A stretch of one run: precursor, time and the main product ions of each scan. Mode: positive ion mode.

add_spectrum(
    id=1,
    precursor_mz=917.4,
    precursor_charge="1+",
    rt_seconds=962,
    mzs=np.array([116.4, 128.6, 131.8, 144.7, 146.8, 146.8, 146.9, 146.9, 156.4, 161.8, 164.6, 173.5, 183.0, 187.4, 271.8, 287.1, 376.9, 490.3, 520.1, 546.0, 600.4, 713.2, 714.2, 717.2, 718.2, 775.7, 849.2]),
    intensities=np.array([2, 2, 2, 3, 3, 2, 2, 3, 3, 3, 3, 4, 3, 3, 3, 3, 4, 3, 3, 5, 3, 51, 100, 7, 18, 4, 4])
)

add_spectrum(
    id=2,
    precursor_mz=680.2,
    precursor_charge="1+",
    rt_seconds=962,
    mzs=np.array([110.9, 124.7, 173.5, 173.5, 226.6, 234.6, 313.6, 338.3, 367.6, 423.3, 423.7, 439.6, 495.8, 551.9, 608.0, 664.1, 680.1, 680.2]),
    intensities=np.array([3, 4, 16, 24, 3, 3, 3, 3, 6, 4, 4, 12, 34, 23, 11, 37, 5, 100])
)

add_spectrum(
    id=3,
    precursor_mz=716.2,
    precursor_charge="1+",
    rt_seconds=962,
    mzs=np.array([89.1, 110.5, 118.1, 133.2, 155.2, 158.4, 173.5, 173.5, 177.3, 197.8, 208.8, 214.8, 397.3, 427.1, 439.3, 503.8, 522.1, 635.3, 701.8, 716.2]),
    intensities=np.array([10, 2, 2, 10, 2, 2, 12, 19, 3, 3, 2, 2, 2, 2, 2, 9, 2, 2, 2, 100])
)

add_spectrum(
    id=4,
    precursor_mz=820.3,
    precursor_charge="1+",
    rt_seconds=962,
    mzs=np.array([93.0, 93.2, 95.8, 96.8, 98.7, 99.8, 105.0, 109.7, 134.1, 134.9, 136.2, 146.8, 146.8, 146.9, 146.9, 173.5, 193.1, 193.9, 276.4, 313.4, 313.6, 354.1, 433.8, 444.1, 568.6, 592.1, 713.2, 714.2, 820.4]),
    intensities=np.array([3, 3, 3, 3, 3, 3, 3, 4, 4, 5, 4, 5, 8, 6, 4, 8, 4, 5, 5, 6, 13, 5, 6, 5, 6, 6, 100, 79, 9])
)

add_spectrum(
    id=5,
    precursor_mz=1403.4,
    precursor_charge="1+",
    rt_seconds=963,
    mzs=np.array([173.5, 173.5, 713.2, 714.2, 715.2]),
    intensities=np.array([2, 10, 90, 100, 12])
)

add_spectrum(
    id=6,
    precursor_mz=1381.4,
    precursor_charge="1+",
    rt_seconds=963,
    mzs=np.array([149.1, 172.0, 173.5, 173.5, 173.6, 173.6, 173.6, 216.4, 254.5, 266.5, 267.6, 270.8, 284.6, 285.6, 302.6, 343.5, 464.9, 465.9, 482.9, 482.9, 483.9, 484.9, 501.0, 502.0, 503.0, 561.2, 627.8, 673.2, 674.2, 692.2, 713.2, 804.0, 811.3]),
    intensities=np.array([2, 2, 3, 15, 13, 3, 2, 9, 3, 15, 6, 2, 18, 9, 3, 2, 6, 6, 2, 100, 81, 8, 89, 74, 5, 3, 3, 3, 7, 3, 5, 3, 3])
)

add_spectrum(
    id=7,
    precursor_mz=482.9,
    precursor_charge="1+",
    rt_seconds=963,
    mzs=np.array([87.1, 89.1, 90.2, 101.2, 122.8, 133.2, 134.2, 146.8, 146.9, 162.5, 173.5, 177.3, 195.3, 239.4, 283.5, 284.5, 285.5, 327.5, 343.1, 449.8, 466.8, 467.8]),
    intensities=np.array([6, 86, 9, 10, 5, 69, 15, 5, 7, 5, 7, 19, 7, 9, 100, 74, 12, 6, 5, 5, 13, 14])
)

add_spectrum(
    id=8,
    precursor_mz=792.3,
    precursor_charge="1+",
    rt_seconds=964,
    mzs=np.array([88.0, 88.0, 88.1, 88.1, 104.0, 112.1, 170.3, 173.5, 183.6, 271.4, 309.0, 313.6, 314.1, 319.5, 320.5, 345.0, 362.2, 386.9, 437.3, 495.8, 496.8, 537.8, 608.8, 792.3]),
    intensities=np.array([2, 2, 2, 2, 1, 1, 1, 16, 1, 1, 1, 4, 1, 4, 1, 1, 2, 1, 1, 15, 6, 6, 1, 100])
)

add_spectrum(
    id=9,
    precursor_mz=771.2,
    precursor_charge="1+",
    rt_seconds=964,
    mzs=np.array([91.1, 131.1, 141.3, 146.8, 159.1, 159.1, 173.5, 208.1, 212.7, 225.8, 227.2, 227.2, 227.9, 313.6, 380.3, 427.3, 713.2, 714.2, 726.1, 771.3]),
    intensities=np.array([2, 2, 2, 2, 4, 2, 27, 2, 3, 3, 12, 2, 2, 4, 3, 3, 100, 64, 3, 9])
)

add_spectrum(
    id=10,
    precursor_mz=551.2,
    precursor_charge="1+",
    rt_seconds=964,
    mzs=np.array([88.5, 91.5, 104.9, 109.2, 126.8, 128.9, 137.8, 146.8, 146.8, 162.9, 171.3, 173.5, 222.0, 227.4, 281.6, 282.6, 295.6, 296.6, 298.6, 299.6, 313.6, 315.7, 328.7, 342.0, 357.5, 359.8, 401.9, 469.5, 489.2, 551.1, 551.2]),
    intensities=np.array([1, 1, 1, 1, 1, 1, 1, 1, 3, 1, 1, 2, 1, 3, 3, 22, 28, 22, 2, 3, 17, 1, 1, 1, 2, 1, 1, 1, 1, 2, 100])
)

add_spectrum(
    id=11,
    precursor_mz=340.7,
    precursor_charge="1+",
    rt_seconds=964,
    mzs=np.array([63.8, 120.8, 126.9, 151.4, 153.6, 155.3, 173.5, 173.5, 195.2, 217.3, 225.1, 263.4, 284.6, 340.7, 340.7]),
    intensities=np.array([3, 4, 4, 4, 3, 6, 16, 7, 3, 3, 3, 3, 5, 49, 100])
)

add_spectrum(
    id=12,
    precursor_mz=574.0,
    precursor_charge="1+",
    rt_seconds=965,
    mzs=np.array([76.4, 79.9, 82.5, 83.9, 93.9, 104.3, 116.7, 133.2, 164.0, 173.5, 173.5, 198.5, 202.4, 289.4, 290.4, 317.0, 324.9, 341.5, 574.0, 574.1, 574.1]),
    intensities=np.array([5, 5, 5, 5, 5, 5, 5, 6, 5, 11, 6, 5, 5, 43, 8, 5, 6, 6, 52, 10, 100])
)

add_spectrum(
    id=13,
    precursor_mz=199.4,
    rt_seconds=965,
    mzs=np.array([62.5, 72.1, 74.2, 75.3, 79.3, 83.2, 91.1, 100.2, 152.5, 158.3, 173.5, 173.5, 179.3, 184.4, 199.4]),
    intensities=np.array([4, 5, 100, 4, 4, 5, 22, 20, 5, 17, 20, 5, 4, 4, 38])
)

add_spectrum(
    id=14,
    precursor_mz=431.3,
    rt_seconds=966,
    mzs=np.array([91.1, 159.1, 173.5, 173.5, 227.2, 228.2, 312.6, 431.7]),
    intensities=np.array([79, 64, 2, 3, 100, 2, 3, 2])
)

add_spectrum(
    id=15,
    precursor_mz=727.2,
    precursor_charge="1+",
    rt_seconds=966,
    mzs=np.array([85.0, 146.8, 146.9, 173.5, 179.7, 180.1, 193.2, 205.0, 213.4, 313.6, 348.0, 441.2, 453.8, 551.0, 552.0, 599.8, 686.1, 687.1, 727.2, 727.2]),
    intensities=np.array([3, 4, 3, 4, 3, 3, 2, 2, 3, 3, 2, 2, 3, 24, 10, 3, 9, 10, 4, 100])
)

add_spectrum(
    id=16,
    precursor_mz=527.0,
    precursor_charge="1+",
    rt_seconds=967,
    mzs=np.array([75.7, 79.6, 81.0, 89.1, 90.2, 123.2, 130.1, 130.2, 133.2, 134.2, 139.9, 173.5, 177.3, 178.3, 256.2, 266.2, 283.5, 327.5, 328.5, 329.5, 379.5, 435.4, 511.0, 511.9]),
    intensities=np.array([7, 6, 6, 98, 21, 6, 21, 9, 100, 16, 8, 45, 22, 9, 12, 12, 8, 82, 66, 11, 6, 6, 8, 8])
)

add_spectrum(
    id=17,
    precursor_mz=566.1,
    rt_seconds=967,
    mzs=np.array([173.5, 227.2, 281.6, 282.6, 283.6, 299.6, 300.6, 309.6, 310.6, 311.6, 327.7, 328.7, 566.1]),
    intensities=np.array([3, 4, 30, 94, 20, 34, 7, 30, 100, 24, 28, 6, 64])
)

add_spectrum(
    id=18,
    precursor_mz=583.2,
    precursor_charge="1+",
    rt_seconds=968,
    mzs=np.array([251.5, 281.6, 282.6, 283.5, 283.6, 299.6, 300.6, 538.1, 539.1]),
    intensities=np.array([3, 37, 100, 4, 18, 45, 10, 61, 36])
)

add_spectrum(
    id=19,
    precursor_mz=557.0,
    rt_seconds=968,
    mzs=np.array([81.0, 87.1, 89.1, 90.2, 91.1, 130.2, 133.2, 134.2, 159.1, 173.5, 177.3, 217.1, 227.2, 227.4, 254.3, 259.9, 283.5, 295.2, 313.6, 314.6, 327.5, 353.2, 363.3, 371.6, 371.6, 372.6, 396.7, 492.3, 540.0, 541.0, 557.0]),
    intensities=np.array([13, 5, 100, 5, 20, 6, 90, 7, 18, 5, 22, 49, 48, 5, 3, 3, 6, 4, 37, 10, 11, 17, 4, 100, 6, 22, 3, 4, 7, 7, 27])
)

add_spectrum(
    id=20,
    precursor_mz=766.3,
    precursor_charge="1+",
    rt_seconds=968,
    mzs=np.array([85.1, 85.1, 85.3, 173.5, 230.5, 291.5, 313.6, 497.8, 497.8, 498.8, 509.8, 510.8, 604.1, 766.1, 766.3]),
    intensities=np.array([1, 2, 1, 2, 2, 2, 1, 15, 1, 5, 6, 2, 1, 1, 100])
)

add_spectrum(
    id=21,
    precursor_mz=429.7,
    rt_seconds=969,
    mzs=np.array([89.1, 93.0, 93.2, 96.9, 114.5, 123.7, 135.5, 145.0, 145.8, 146.7, 159.6, 160.4, 173.5, 173.5, 177.9, 196.0, 240.1, 310.6, 311.6, 429.7, 429.7, 429.8]),
    intensities=np.array([2, 2, 2, 2, 2, 2, 2, 2, 2, 2, 2, 2, 4, 8, 2, 2, 2, 2, 23, 3, 100, 4])
)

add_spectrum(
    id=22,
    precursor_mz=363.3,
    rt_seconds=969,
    mzs=np.array([89.1, 91.1, 114.2, 133.2, 151.2, 159.1, 173.5, 173.5, 195.3, 227.2, 319.8]),
    intensities=np.array([10, 100, 2, 4, 4, 50, 3, 9, 9, 24, 2])
)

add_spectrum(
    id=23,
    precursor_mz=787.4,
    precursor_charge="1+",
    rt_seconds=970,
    mzs=np.array([89.9, 90.9, 92.1, 93.0, 106.7, 107.0, 109.2, 122.7, 135.4, 139.1, 141.3, 149.5, 155.3, 165.8, 171.0, 173.5, 173.5, 173.6, 186.0, 209.9, 220.6, 227.2, 237.7, 265.4, 313.6, 325.6, 326.6, 339.6, 343.4, 383.3, 440.8, 442.1, 446.4, 586.2, 590.1, 591.1]),
    intensities=np.array([6, 5, 6, 5, 8, 7, 9, 9, 11, 12, 15, 11, 20, 9, 9, 14, 88, 23, 12, 12, 12, 31, 14, 10, 27, 46, 15, 40, 12, 12, 11, 13, 12, 14, 100, 78])
)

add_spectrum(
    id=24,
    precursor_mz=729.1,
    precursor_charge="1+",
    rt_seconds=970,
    mzs=np.array([85.4, 90.0, 95.2, 109.2, 110.2, 123.2, 124.0, 155.3, 173.3, 173.5, 173.5, 191.2, 192.5, 208.8, 209.2, 229.4, 230.4, 239.5, 313.6, 314.6, 379.1, 451.9, 455.6, 465.7, 467.8, 468.8, 539.8, 700.2, 729.2]),
    intensities=np.array([3, 3, 5, 22, 3, 4, 3, 9, 12, 11, 28, 3, 3, 3, 3, 84, 8, 7, 100, 27, 3, 3, 4, 4, 98, 40, 6, 3, 24])
)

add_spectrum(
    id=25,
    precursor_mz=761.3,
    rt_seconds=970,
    mzs=np.array([85.2, 89.1, 91.1, 95.2, 110.1, 133.2, 135.9, 140.1, 141.3, 145.1, 155.3, 159.1, 167.3, 173.5, 173.5, 185.9, 217.1, 223.4, 223.6, 227.2, 271.4, 301.5, 313.6, 314.6, 325.6, 345.4, 353.2, 421.3, 489.4, 520.8, 547.9, 564.0, 565.0, 625.9, 721.2]),
    intensities=np.array([4, 4, 3, 4, 2, 5, 3, 3, 7, 3, 32, 8, 3, 9, 19, 4, 17, 13, 3, 19, 4, 3, 45, 7, 21, 6, 10, 11, 7, 4, 6, 100, 55, 58, 56])
)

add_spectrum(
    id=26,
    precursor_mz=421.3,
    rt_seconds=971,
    mzs=np.array([81.0, 85.2, 85.3, 89.1, 91.1, 98.2, 108.7, 120.4, 133.2, 137.7, 146.8, 146.8, 147.3, 149.1, 159.1, 163.8, 165.5, 173.5, 185.1, 211.9, 217.1, 227.2, 239.4, 276.1, 325.0, 341.6]),
    intensities=np.array([86, 4, 4, 7, 78, 5, 4, 4, 5, 4, 4, 7, 4, 4, 55, 4, 4, 6, 5, 4, 100, 68, 7, 4, 4, 4])
)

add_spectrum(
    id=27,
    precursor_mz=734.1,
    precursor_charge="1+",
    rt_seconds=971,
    mzs=np.array([89.1, 173.5, 181.3, 184.6, 195.3, 219.9, 227.4, 236.8, 237.3, 239.6, 241.3, 266.6, 269.4, 313.6, 353.6, 495.6, 507.9, 508.9, 550.9, 734.1, 734.2]),
    intensities=np.array([4, 35, 3, 3, 14, 3, 3, 3, 4, 4, 3, 3, 11, 5, 3, 7, 100, 40, 3, 32, 5])
)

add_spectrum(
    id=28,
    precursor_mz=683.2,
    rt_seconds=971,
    mzs=np.array([106.7, 136.0, 146.9, 173.5, 173.5, 173.5, 173.6, 217.1, 227.2, 236.0, 265.2, 266.2, 338.8, 493.6, 506.9, 507.0, 508.0, 547.9, 564.3, 625.9, 648.1, 657.2, 683.2]),
    intensities=np.array([2, 2, 3, 4, 5, 3, 2, 4, 3, 2, 2, 3, 2, 2, 3, 34, 11, 5, 2, 5, 19, 2, 100])
)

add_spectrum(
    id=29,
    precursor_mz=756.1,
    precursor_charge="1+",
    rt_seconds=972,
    mzs=np.array([84.7, 86.5, 97.7, 104.8, 109.3, 114.3, 114.7, 115.2, 126.2, 127.9, 162.9, 169.8, 173.5, 240.3, 278.6, 285.3, 396.5, 584.8, 587.4, 704.5]),
    intensities=np.array([3, 3, 4, 4, 4, 4, 5, 4, 5, 5, 6, 6, 100, 6, 7, 6, 8, 14, 9, 8])
)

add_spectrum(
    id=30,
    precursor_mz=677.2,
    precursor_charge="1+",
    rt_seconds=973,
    mzs=np.array([81.2, 95.2, 216.4, 254.5, 266.5, 267.6, 284.6, 285.6, 464.9, 465.9, 482.9, 483.9, 501.0, 502.0, 659.1, 660.1]),
    intensities=np.array([3, 3, 11, 2, 17, 3, 19, 4, 7, 3, 100, 38, 70, 30, 6, 4])
)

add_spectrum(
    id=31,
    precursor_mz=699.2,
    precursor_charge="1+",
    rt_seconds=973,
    mzs=np.array([95.1, 109.2, 173.5, 335.6, 353.6, 522.9, 523.0, 524.0, 565.0, 699.0, 699.1, 699.1, 699.2, 699.4]),
    intensities=np.array([1, 1, 1, 2, 1, 1, 28, 11, 1, 1, 2, 1, 100, 1])
)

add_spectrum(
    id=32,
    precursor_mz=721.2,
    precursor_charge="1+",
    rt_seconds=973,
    mzs=np.array([105.1, 117.1, 121.1, 160.7, 161.1, 173.5, 196.9, 211.8, 219.2, 286.5, 346.6, 397.7, 419.7, 426.0, 460.8, 515.8, 516.5, 540.1, 545.0, 550.9, 566.0, 659.5, 661.1, 703.1, 704.2, 721.2]),
    intensities=np.array([2, 1, 2, 1, 5, 14, 1, 1, 1, 2, 3, 3, 1, 1, 1, 1, 1, 1, 1, 1, 1, 1, 3, 8, 4, 100])
)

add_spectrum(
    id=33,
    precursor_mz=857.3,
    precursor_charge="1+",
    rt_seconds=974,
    mzs=np.array([161.1, 173.5, 302.9, 313.6, 448.9, 544.6, 592.0, 649.9, 678.3, 703.2, 704.2, 721.2, 722.2, 725.2, 812.2, 820.0, 857.4]),
    intensities=np.array([3, 27, 2, 3, 2, 2, 2, 2, 2, 7, 7, 78, 100, 2, 3, 2, 4])
)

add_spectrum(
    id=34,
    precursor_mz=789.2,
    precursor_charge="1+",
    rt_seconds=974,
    mzs=np.array([89.1, 133.2, 146.8, 173.5, 221.2, 313.6, 314.6, 591.9, 593.1, 662.1, 704.2, 705.2, 706.2, 721.2, 722.1, 722.2, 723.2, 749.2, 750.2]),
    intensities=np.array([2, 3, 2, 3, 2, 7, 3, 3, 4, 3, 8, 4, 2, 2, 2, 100, 46, 21, 15])
)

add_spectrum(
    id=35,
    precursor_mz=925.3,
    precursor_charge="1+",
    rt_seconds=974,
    mzs=np.array([105.1, 156.7, 173.5, 178.2, 190.5, 231.9, 257.6, 268.9, 313.7, 331.0, 386.9, 703.1, 704.2, 721.2, 722.2, 786.6, 790.2, 812.2, 925.5]),
    intensities=np.array([2, 3, 44, 2, 2, 3, 3, 3, 3, 3, 3, 7, 5, 61, 100, 3, 5, 4, 4])
)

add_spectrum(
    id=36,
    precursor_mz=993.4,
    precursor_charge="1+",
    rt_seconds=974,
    mzs=np.array([99.5, 130.3, 133.9, 138.4, 146.8, 173.5, 173.5, 173.5, 173.6, 173.6, 187.1, 197.3, 222.0, 272.5, 278.5, 325.0, 353.1, 379.0, 401.5, 414.6, 579.5, 703.1, 721.2, 722.2, 790.2, 858.3, 862.2, 993.6]),
    intensities=np.array([2, 3, 3, 4, 4, 4, 9, 21, 5, 3, 4, 4, 4, 4, 4, 4, 4, 4, 4, 4, 4, 5, 51, 100, 5, 10, 5, 6])
)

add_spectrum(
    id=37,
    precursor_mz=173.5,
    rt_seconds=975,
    mzs=np.array([56.3, 68.1, 73.2, 82.3, 91.1, 100.2, 128.3, 128.9, 160.1, 173.2, 173.3, 173.5, 173.5]),
    intensities=np.array([6, 6, 7, 6, 10, 27, 15, 6, 6, 37, 10, 100, 43])
)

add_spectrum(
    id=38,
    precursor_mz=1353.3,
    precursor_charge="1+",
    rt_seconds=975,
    mzs=np.array([150.1, 152.8, 153.2, 173.5, 207.4, 266.5, 337.6, 362.2, 428.2, 435.4, 482.9, 483.9, 501.0, 502.0, 653.7, 947.5, 1127.4]),
    intensities=np.array([5, 5, 4, 100, 6, 7, 6, 6, 7, 7, 59, 37, 41, 28, 7, 7, 7])
)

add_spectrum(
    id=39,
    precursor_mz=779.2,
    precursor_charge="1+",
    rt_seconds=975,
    mzs=np.array([97.4, 103.0, 108.3, 119.2, 122.0, 122.3, 141.4, 146.8, 146.8, 146.9, 146.9, 173.5, 173.5, 196.5, 221.8, 339.0, 442.0, 497.8, 498.8, 589.1, 643.9, 721.2, 722.2, 779.2, 779.3]),
    intensities=np.array([4, 3, 4, 4, 5, 5, 5, 5, 7, 7, 5, 11, 6, 6, 6, 7, 7, 12, 9, 7, 18, 100, 53, 12, 67])
)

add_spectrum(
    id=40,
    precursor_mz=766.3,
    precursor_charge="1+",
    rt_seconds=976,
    mzs=np.array([85.1, 85.1, 85.3, 173.5, 291.5, 497.8, 498.8, 509.8, 510.8, 604.1, 766.1, 766.3]),
    intensities=np.array([1, 2, 1, 2, 4, 14, 4, 5, 1, 1, 1, 100])
)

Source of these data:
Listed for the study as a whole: Synechococcus, environmental samples
Mass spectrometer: Orbitrap ID-X
This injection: method: Orbitrap ID-X, positive mode, MS2; extract: PPL solid-phase extraction; material: algal extract
Project: DOM Interlab-LCMS 2021 - lab13
MassIVE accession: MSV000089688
